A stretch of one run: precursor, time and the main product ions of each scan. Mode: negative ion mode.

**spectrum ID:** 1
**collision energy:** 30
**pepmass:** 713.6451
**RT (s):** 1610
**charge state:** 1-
#m/z	int
61.9883	10000

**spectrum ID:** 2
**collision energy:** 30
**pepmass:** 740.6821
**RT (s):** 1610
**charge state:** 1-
#m/z	int
61.9882	10000
66.9860	4575
104.0162	5049
157.8586	4968
223.9735	6089
228.9495	6562
267.2327	5732
438.4323	6040

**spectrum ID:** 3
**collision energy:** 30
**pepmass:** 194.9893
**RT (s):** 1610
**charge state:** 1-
#m/z	int
130.9936	10000

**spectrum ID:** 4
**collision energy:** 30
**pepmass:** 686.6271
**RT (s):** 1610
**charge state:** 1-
#m/z	int
67.9506	7236
146.8171	8970
172.1095	8296
234.7920	8184
253.8515	7739
326.0007	8477
394.8857	8633
397.1091	10000
527.4258	8032
546.3524	9380
606.9580	9038

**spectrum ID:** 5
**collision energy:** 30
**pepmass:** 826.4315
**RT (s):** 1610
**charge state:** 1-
#m/z	int
66.9303	7979
87.0641	8130
159.1668	7876
235.0656	7974
237.2354	8213
283.1988	8926
330.9310	8491
436.1994	9458
441.9575	9326
492.9977	8960
507.1896	8408
619.7297	10000
768.5177	9692
795.4078	8633

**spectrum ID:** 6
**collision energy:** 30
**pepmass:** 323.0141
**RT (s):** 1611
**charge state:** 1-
#m/z	int
52.0158	1033
52.9302	1099
101.0616	1024
192.9905	2301
198.9993	9351
216.9913	986
219.0059	10000
242.9890	1765
262.9955	1382
282.9814	1893
283.0015	1125
302.9871	1449

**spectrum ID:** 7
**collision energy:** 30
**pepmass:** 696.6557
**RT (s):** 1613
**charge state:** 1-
#m/z	int
52.0491	2050
61.9883	2135
62.0173	2211
73.9427	2200
94.1211	2119
95.8980	2341
112.9868	2257
123.1291	2012
161.9211	2452
392.3904	10000
525.4311	2074
624.4770	2487
650.6459	4917
690.7314	2201

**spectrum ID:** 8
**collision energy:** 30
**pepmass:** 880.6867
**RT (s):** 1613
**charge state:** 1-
#m/z	int
229.2568	2646
229.2687	2118
235.1043	1859
246.9381	1501
270.9086	1582
305.2487	10000
393.3748	4045
443.2382	1879
627.2653	1951
753.8576	2336
843.1794	2023

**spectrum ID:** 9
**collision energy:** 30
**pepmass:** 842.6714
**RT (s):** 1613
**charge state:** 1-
#m/z	int
140.0128	404
267.2329	2019
281.2487	10000
282.2526	441
295.2648	966
381.3742	3062
395.3903	926

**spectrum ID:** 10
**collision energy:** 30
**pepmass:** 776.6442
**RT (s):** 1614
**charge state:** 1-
#m/z	int
68.9958	3704
93.9290	620
101.9674	718
112.9866	10000
113.9332	696
398.9598	743

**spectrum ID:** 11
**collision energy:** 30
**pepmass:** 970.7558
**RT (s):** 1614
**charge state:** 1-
#m/z	int
112.9867	998
168.0438	500
281.2487	10000
282.2519	444
309.2805	1102
393.3745	963
421.4057	6089
422.4101	537

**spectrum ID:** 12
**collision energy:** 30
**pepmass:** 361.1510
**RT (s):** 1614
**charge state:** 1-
#m/z	int
51.9861	2279
87.0093	3325
99.0462	10000
112.9865	2158
117.1071	2019
133.1179	2002
133.9411	2003
144.9262	2275
153.0161	1919
284.0732	2318

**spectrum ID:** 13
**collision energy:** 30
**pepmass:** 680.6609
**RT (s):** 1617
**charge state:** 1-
#m/z	int
109.9062	9531
265.7838	8110
272.2908	8169
274.0080	8271
275.0298	8965
296.7852	8384
354.8896	9141
404.1896	8491
418.9828	8408
441.9279	10000
444.2412	8672
549.4957	8047
572.6719	9155
673.8629	10000

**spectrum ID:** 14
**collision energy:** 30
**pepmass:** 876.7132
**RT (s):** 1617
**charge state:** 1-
#m/z	int
255.2332	10000
256.2366	434
578.4565	630

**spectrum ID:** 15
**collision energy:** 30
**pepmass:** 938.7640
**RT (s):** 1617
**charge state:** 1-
#m/z	int
255.2331	1278
281.2488	10000
282.2516	605

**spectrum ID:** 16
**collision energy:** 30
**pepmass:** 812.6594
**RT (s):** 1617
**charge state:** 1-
#m/z	int
72.9073	1361
99.0766	1438
254.0910	1561
281.2484	3269
296.7609	1409
309.9973	1475
365.3423	2471
388.0831	1398
393.3748	10000
403.2765	1467
484.5784	1720
513.6227	1499
611.8334	1926
808.0977	1810

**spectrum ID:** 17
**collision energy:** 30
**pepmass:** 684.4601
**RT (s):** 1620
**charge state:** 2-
#m/z	int
95.0750	1005
97.2621	10000
115.0195	1079
152.9967	2040
181.3393	1188
227.2025	2004
253.2177	8374
279.2332	7930
315.9804	1038
939.7819	1049
1005.2498	1405
1077.8822	1178
1098.2863	1365
1104.9838	1134

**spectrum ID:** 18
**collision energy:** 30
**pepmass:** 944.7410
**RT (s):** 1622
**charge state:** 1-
#m/z	int
112.9867	745
168.0441	1159
224.0698	626
255.2332	7295
281.2488	10000
282.2527	589
283.2646	1030
393.3743	2803
395.3900	4272
421.4056	7139
422.4086	607

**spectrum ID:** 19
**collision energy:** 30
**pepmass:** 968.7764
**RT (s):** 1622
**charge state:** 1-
#m/z	int
255.2331	6504
256.2365	420
267.2329	3015
295.2646	10000

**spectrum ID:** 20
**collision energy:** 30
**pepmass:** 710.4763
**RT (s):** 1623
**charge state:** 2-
#m/z	int
152.9965	2112
253.2174	5801
279.2331	10000
280.2368	1011
305.2494	531

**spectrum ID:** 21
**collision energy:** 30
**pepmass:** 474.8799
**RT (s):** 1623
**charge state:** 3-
#m/z	int
106.7921	6381
110.4421	6981
112.5727	7249
123.7945	7489
179.6949	7123
182.7014	6570
204.9874	7197
309.8876	8059
309.9071	6701
348.9904	7580
682.6121	9121
1069.4185	8830
1232.3534	10000
1336.4783	8373

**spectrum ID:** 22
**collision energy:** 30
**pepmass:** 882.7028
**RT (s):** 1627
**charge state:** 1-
#m/z	int
281.2487	10000
282.2522	530
309.2798	626
421.4049	2966

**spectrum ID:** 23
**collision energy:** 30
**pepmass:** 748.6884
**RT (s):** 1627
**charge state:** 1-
#m/z	int
56.9546	8184
68.9302	7603
80.9203	8594
102.1403	8926
107.9736	7817
155.9921	9019
266.7413	10000
581.1389	9478

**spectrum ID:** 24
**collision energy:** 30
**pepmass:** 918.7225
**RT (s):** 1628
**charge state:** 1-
#m/z	int
255.2332	10000
256.2363	442
395.3900	4165

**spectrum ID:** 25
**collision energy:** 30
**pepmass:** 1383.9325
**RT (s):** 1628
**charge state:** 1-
#m/z	int
96.9706	453
152.9967	6597
253.2175	10000
267.2330	4343
279.2331	5659
389.2103	1514
403.2262	638
407.2209	843
415.2257	959
433.2366	688

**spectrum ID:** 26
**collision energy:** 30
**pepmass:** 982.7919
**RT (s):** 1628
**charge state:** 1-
#m/z	int
255.2333	954
281.2487	10000
283.2645	2673

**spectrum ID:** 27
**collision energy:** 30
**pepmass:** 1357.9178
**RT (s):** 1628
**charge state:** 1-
#m/z	int
152.9968	6812
227.2019	963
241.2176	748
253.2175	10000
267.2331	3076
279.2331	2883
281.2491	721
389.2102	2004
407.2205	865

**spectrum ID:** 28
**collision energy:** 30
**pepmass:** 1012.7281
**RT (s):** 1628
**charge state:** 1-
#m/z	int
112.9867	10000
168.0439	1971
227.9569	649
281.2493	2275
282.2526	490
283.2653	1614
432.4465	473
432.4754	478
667.5199	859
668.5242	983
669.5377	736
670.5391	847
808.9507	484
837.8462	477

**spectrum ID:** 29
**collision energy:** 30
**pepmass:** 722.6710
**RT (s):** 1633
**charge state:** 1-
#m/z	int
237.2230	2649
263.2380	2693
377.3789	2048
394.4064	2197
395.3899	1788
420.4215	10000
436.4166	1436
628.6445	889
644.6381	1017
646.6526	1879
676.6652	4705

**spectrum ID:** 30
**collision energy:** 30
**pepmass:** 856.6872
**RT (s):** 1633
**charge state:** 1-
#m/z	int
140.0128	437
281.2487	10000
282.2520	418
395.3900	3032

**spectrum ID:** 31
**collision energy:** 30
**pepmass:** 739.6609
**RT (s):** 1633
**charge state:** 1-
#m/z	int
61.9882	10000

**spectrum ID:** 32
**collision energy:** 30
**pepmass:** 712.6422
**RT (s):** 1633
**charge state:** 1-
#m/z	int
61.0393	8901
61.9882	8164
71.9184	7495
96.0148	10000
113.0046	8696
120.9364	9995
305.1021	9092
308.7380	9033
310.7995	9438
340.8085	8369
408.4071	9194
605.1245	9512
669.7601	8330

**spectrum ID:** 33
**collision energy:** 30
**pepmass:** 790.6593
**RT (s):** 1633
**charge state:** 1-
#m/z	int
68.9957	2235
107.9162	416
112.9867	10000
227.7949	548
233.1118	429
245.9011	416
293.8981	427
303.6837	439
427.4742	477
450.2175	443
524.8913	453
640.4963	479
647.4230	422

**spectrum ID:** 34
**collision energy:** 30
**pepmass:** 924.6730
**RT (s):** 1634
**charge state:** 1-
#m/z	int
281.2488	10000
282.2520	455
395.3899	2876

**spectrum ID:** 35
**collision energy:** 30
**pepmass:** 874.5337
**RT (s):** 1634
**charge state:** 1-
#m/z	int
106.0371	5801
117.9065	7812
200.8418	6182
224.8088	5381
227.9446	10000
384.7249	5547
416.4477	5601
431.7856	6221
433.1123	6709
440.4413	5723
444.8796	6782
455.3900	5923
553.2395	6919
669.6744	6929

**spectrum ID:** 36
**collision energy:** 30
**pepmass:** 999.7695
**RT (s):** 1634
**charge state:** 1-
#m/z	int
152.9970	537
252.1080	420
255.2330	10000
295.2645	7622
754.5370	424
824.8093	401
849.0146	497

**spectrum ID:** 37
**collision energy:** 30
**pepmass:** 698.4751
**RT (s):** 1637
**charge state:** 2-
#m/z	int
97.2623	1116
152.9967	1744
253.2175	10000
254.2207	698
279.2331	4146
281.2487	5654
389.2109	1293

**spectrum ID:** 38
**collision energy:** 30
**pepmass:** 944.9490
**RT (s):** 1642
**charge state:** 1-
#m/z	int
66.9732	1765
79.8717	1617
168.9903	8608
186.8441	2006
255.2334	2520
281.2486	10000
395.3889	2939
424.2793	2089
557.8153	1832
600.8238	1979
680.0165	1942
710.0182	1930

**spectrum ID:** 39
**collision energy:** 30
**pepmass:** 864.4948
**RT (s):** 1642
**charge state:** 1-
#m/z	int
161.8266	7632
215.0513	9238
289.1165	9580
438.2837	7593
445.0554	7988
654.9775	10000
693.8663	9170
753.7200	8716

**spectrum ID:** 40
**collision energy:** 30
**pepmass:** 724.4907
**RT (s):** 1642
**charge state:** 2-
#m/z	int
152.9967	1298
253.2173	1274
279.2330	10000
280.2363	1075
281.2488	5156
305.2487	505
415.2265	1042

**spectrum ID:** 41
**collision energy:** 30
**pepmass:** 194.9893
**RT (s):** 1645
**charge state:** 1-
#m/z	int
130.9935	10000

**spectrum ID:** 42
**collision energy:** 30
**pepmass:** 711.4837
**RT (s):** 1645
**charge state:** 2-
#m/z	int
152.9967	2382
253.2175	6743
254.2210	823
279.2331	10000
280.2365	1770
281.2488	7158
282.2522	1158
305.2486	450
389.2091	677
415.2271	709

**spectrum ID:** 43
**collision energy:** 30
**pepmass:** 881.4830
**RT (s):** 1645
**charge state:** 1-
#m/z	int
61.9882	10000

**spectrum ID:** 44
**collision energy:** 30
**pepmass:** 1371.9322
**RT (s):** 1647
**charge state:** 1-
#m/z	int
96.9706	722
152.9967	7319
227.2024	3386
253.2175	10000
255.2330	3210
279.2332	4802
281.2488	2805
363.1947	677
389.2106	1448
407.2209	1021
415.2267	403

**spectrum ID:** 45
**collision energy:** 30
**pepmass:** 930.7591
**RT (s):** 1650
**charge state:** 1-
#m/z	int
85.0946	776
165.9528	770
278.8594	848
281.2483	1096
393.3740	3738
395.3906	5435
421.4055	10000
466.3311	1008
470.4680	920

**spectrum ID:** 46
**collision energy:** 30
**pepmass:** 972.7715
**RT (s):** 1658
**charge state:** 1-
#m/z	int
227.7749	434
270.3158	414
281.2488	10000
283.2654	601
421.4043	2524
423.4213	5605
449.4366	684
607.8338	414
941.6016	441

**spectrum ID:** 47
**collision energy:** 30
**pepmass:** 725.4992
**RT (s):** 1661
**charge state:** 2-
#m/z	int
152.9968	2045
279.2331	7461
280.2365	1146
281.2488	10000
282.2521	1528
415.2262	917

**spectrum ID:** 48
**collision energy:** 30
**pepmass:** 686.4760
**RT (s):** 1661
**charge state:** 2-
#m/z	int
97.2602	5864
97.2637	3579
152.9964	1218
171.0945	534
227.2025	4133
229.1519	630
253.2176	7920
254.2207	773
255.2333	2871
281.2488	10000
336.9954	521
411.2357	569
481.4862	588
904.8079	577

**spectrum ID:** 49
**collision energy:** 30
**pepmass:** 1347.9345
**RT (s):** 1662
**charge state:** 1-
#m/z	int
96.9707	595
152.9967	10000
227.2022	6387
228.2054	1692
253.2175	5957
254.2209	1698
255.2332	8213
256.2366	1617
281.2489	5015
282.2518	1288
363.1944	1418
389.2105	780
391.2260	1570
409.2362	710

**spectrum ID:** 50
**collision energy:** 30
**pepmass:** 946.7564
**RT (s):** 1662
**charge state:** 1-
#m/z	int
77.9221	450
106.9978	467
115.8427	401
171.9414	424
242.8097	429
255.2331	8735
283.2641	1859
322.3324	417
374.8753	524
395.3901	3269
406.0440	478
423.4210	10000
424.4217	443
632.1782	419

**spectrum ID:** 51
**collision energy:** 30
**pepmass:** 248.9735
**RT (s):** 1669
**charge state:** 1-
#m/z	int
103.9212	58
112.9867	1160
228.9894	119
248.9734	10000

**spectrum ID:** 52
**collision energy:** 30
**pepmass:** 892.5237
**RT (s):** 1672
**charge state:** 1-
#m/z	int
122.0090	9595
187.0494	8169
489.1099	9082
527.0656	8896
536.6556	9331
809.8167	9604
875.9155	10000

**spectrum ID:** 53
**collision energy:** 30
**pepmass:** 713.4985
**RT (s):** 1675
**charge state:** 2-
#m/z	int
152.9967	1034
253.2175	2473
281.2487	10000
282.2520	862
417.2426	591

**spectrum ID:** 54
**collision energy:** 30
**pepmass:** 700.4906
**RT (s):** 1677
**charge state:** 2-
#m/z	int
97.2592	470
97.2627	1895
152.9967	1658
253.2174	3936
255.2331	4041
281.2487	10000
282.2518	1035
389.2100	474
391.2259	638

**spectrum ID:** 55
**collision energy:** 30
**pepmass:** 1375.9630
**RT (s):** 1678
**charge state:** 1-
#m/z	int
96.9706	640
152.9967	8564
227.2022	7402
253.2176	1028
255.2332	10000
256.2366	462
281.2487	9194
363.1945	1708
381.2053	700
391.2260	2457
409.2364	1161
417.2419	938
435.2521	521

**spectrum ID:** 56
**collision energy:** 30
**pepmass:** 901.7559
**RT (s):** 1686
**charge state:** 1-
#m/z	int
69.0670	7192
76.8859	7134
124.8573	8110
227.9305	9658
235.8972	9116
243.7591	8013
368.3658	9473
370.3950	8384
400.3769	8833
434.2863	8369
475.1325	9824
484.6544	10000
489.9688	8623
517.2052	8994

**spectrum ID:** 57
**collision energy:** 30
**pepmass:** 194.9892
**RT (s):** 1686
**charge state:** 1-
#m/z	int
130.9935	10000

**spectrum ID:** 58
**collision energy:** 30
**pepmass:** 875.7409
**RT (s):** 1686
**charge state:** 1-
#m/z	int
130.1302	9297
142.9920	8994
179.1647	8818
237.8228	9907
249.2159	9243
386.7841	9238
551.1553	10000

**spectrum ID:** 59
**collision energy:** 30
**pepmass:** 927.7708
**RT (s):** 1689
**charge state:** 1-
#m/z	int
92.0903	7832
148.8135	8140
150.1720	8506
330.9081	8477
350.3486	8179
483.9390	8062
591.0960	9517
716.8548	10000
767.5629	8765

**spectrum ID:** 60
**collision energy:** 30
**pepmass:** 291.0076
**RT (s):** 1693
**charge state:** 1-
#m/z	int
80.0560	553
85.1204	621
89.9593	530
121.1230	566
140.0246	515
166.9934	724
186.9992	10000
207.0059	5327
259.9337	577
291.0088	897

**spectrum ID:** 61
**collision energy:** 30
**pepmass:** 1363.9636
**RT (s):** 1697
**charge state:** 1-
#m/z	int
152.9967	3586
255.2331	10000
267.2329	1678
391.2257	2472
409.2365	1003

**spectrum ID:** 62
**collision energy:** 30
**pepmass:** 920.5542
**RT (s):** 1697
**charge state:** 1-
#m/z	int
168.1699	7607
230.2272	8706
330.2886	9116
341.3920	8140
438.0368	10000
701.6293	8887

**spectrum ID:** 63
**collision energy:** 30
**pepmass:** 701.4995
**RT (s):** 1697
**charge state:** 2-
#m/z	int
97.2622	1221
152.9967	1993
255.2331	9253
256.2363	1218
281.2486	10000
282.2521	1481
391.2255	696
417.2409	595

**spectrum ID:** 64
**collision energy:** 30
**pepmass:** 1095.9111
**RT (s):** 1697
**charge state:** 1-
#m/z	int
78.9594	3345
100.0294	471
168.0439	8604
253.2172	592
255.2332	4780
281.2486	8682
283.2645	5508
714.4255	468
751.6172	6479
752.6231	706
753.6332	10000
754.6335	793
779.6467	4487
1035.8888	2517

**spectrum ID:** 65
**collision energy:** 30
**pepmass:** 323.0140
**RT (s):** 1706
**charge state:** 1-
#m/z	int
86.9913	1418
175.2181	1133
176.1762	1141
192.9897	1675
198.9996	8022
219.0056	10000
225.0021	1277
239.0118	2432
242.9886	1449
278.8044	1294
282.9815	1439
323.0124	1453

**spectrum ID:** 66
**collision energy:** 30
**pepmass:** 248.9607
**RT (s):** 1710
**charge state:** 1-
#m/z	int
103.9214	614
112.9867	10000
228.9898	463

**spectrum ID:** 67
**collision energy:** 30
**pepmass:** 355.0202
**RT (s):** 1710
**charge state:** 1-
#m/z	int
95.8885	1306
119.0230	1301
210.9995	6382
231.0052	10000
251.0113	5059
252.2270	1539
252.2397	1370
265.1152	1350
304.7048	1372
315.1427	1400

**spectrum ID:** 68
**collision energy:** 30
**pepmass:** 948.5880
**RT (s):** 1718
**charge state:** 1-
#m/z	int
75.9603	7832
95.1119	7871
95.8923	8032
107.0735	8911
110.0558	8311
140.8901	7930
189.1728	8643
298.8068	9858
392.3200	8315
424.1892	9111
607.4248	8735
778.0266	9619
794.2609	10000
874.4826	9536

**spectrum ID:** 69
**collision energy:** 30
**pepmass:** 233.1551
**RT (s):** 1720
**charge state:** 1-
#m/z	int
83.0507	153
233.1550	10000

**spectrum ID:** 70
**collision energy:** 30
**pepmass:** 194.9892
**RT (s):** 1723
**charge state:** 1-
#m/z	int
130.9935	10000

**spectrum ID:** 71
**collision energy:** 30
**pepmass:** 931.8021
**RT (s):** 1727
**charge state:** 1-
#m/z	int
68.9067	6797
142.9071	6899
165.8850	6792
173.9154	6431
192.0676	7544
195.9049	10000
210.2239	7954
318.0731	7471
406.0366	6914
639.2756	8018
778.6946	8579
780.1763	8115
863.6447	7871

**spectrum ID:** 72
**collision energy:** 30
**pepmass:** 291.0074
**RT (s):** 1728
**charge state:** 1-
#m/z	int
78.0132	425
87.0093	886
112.9865	2494
121.0304	611
154.9971	530
155.1341	413
186.9995	10000
207.0058	4858
219.1767	467
230.9884	1600
250.9959	494
270.9795	410
291.0072	670

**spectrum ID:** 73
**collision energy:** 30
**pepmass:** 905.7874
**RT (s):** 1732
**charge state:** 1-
#m/z	int
77.9456	7236
90.9270	8271
196.1319	8574
200.9933	8271
319.1454	8472
486.8556	7856
537.7377	8091
549.5148	7734
635.8407	10000
895.9225	9292

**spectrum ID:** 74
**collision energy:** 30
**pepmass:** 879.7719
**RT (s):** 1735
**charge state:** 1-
#m/z	int
174.8888	7725
195.1555	7178
198.8060	7783
304.1317	9746
331.2307	7681
346.2088	8564
402.2977	10000
493.8126	9927
536.4043	8232
595.7321	8818
628.7725	8516
760.3918	9214
846.9796	9512

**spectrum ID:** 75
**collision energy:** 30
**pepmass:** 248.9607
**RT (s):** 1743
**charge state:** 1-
#m/z	int
112.9867	10000

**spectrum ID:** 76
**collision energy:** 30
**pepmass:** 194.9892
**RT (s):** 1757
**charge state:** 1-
#m/z	int
130.9935	10000

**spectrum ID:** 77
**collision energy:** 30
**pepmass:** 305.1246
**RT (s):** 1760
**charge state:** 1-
#m/z	int
62.9460	1466
87.0095	10000
97.0667	1912
154.9937	2002
181.0089	6646
201.0153	5146
216.8521	1539
220.9841	2925
224.9987	2842
244.9841	6299
251.9314	1613
259.1545	1674
264.9909	1720
284.9956	1667

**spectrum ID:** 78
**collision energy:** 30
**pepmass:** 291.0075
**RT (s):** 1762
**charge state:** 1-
#m/z	int
53.8964	444
86.9871	602
87.0094	3049
96.1005	445
112.9868	2389
119.0657	409
166.9934	629
186.9995	10000
207.0057	4370
220.7429	426
223.1827	465
227.0119	735
230.9889	565
291.0071	448

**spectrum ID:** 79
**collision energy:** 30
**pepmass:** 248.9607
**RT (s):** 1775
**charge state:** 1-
#m/z	int
112.9867	10000

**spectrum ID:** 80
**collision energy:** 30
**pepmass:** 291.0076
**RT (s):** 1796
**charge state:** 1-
#m/z	int
55.0823	470
61.0456	495
84.0689	559
87.0094	2556
112.9866	3560
121.0304	965
166.9933	871
171.8574	492
186.9995	10000
207.0058	3271
230.9894	713
250.9949	666

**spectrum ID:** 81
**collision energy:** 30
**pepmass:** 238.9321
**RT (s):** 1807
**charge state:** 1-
#m/z	int
102.9579	10000
112.9867	713
141.9134	459
154.0645	836
195.1396	4282
223.0285	1420

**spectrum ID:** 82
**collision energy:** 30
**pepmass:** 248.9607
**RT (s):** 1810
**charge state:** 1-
#m/z	int
103.9213	439
112.9867	10000

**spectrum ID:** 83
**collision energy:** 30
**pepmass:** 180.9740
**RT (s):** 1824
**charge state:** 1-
#m/z	int
68.9958	541
86.9870	818
112.9867	10000
136.9846	1122

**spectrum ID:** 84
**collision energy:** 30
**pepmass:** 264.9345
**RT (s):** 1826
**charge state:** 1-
#m/z	int
61.9882	893
68.9957	878
112.9867	10000

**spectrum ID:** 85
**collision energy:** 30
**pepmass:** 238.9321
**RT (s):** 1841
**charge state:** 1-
#m/z	int
69.0474	569
69.0494	1157
102.9579	10000
112.9868	1128
151.1136	887
170.9885	693
195.1397	3662
223.0288	1192

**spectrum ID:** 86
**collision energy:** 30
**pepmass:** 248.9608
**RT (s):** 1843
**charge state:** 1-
#m/z	int
103.9213	649
112.9867	10000

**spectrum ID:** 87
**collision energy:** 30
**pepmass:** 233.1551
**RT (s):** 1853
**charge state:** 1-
#m/z	int
83.0507	149
100.9269	54
233.1550	10000

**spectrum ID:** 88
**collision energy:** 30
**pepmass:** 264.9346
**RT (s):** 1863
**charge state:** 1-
#m/z	int
61.9882	2347
68.9957	1171
112.9867	10000
129.9767	986

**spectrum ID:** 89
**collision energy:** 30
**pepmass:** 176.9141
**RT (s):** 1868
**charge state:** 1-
#m/z	int
71.0591	502
92.9966	10000
113.0031	7178
115.9218	8213
133.0305	1355
133.0668	1455

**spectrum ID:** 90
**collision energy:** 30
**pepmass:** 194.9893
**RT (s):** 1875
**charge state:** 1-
#m/z	int
130.9935	10000

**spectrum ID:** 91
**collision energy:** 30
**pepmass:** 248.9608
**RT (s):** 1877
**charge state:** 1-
#m/z	int
112.9867	10000

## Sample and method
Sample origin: Homo sapiens
Acquired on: Thermo Q Exactive Orbitrap
Sample: material: pancreatic cancer cells; extract: methanol/MTBE/water lipid extraction (upper MTBE phase); strain: MiaPaCa-2; chromatography: Reversed phase; Cadenza CD-C18 HPLC column (3.0 μm) 2.0 mm i.d. x 150 mm length (Imtakt, CD025)
Data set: The effects of cystine limitation stress adaptation (CLSA) to lipidomics changes in pancreatic cancer cells
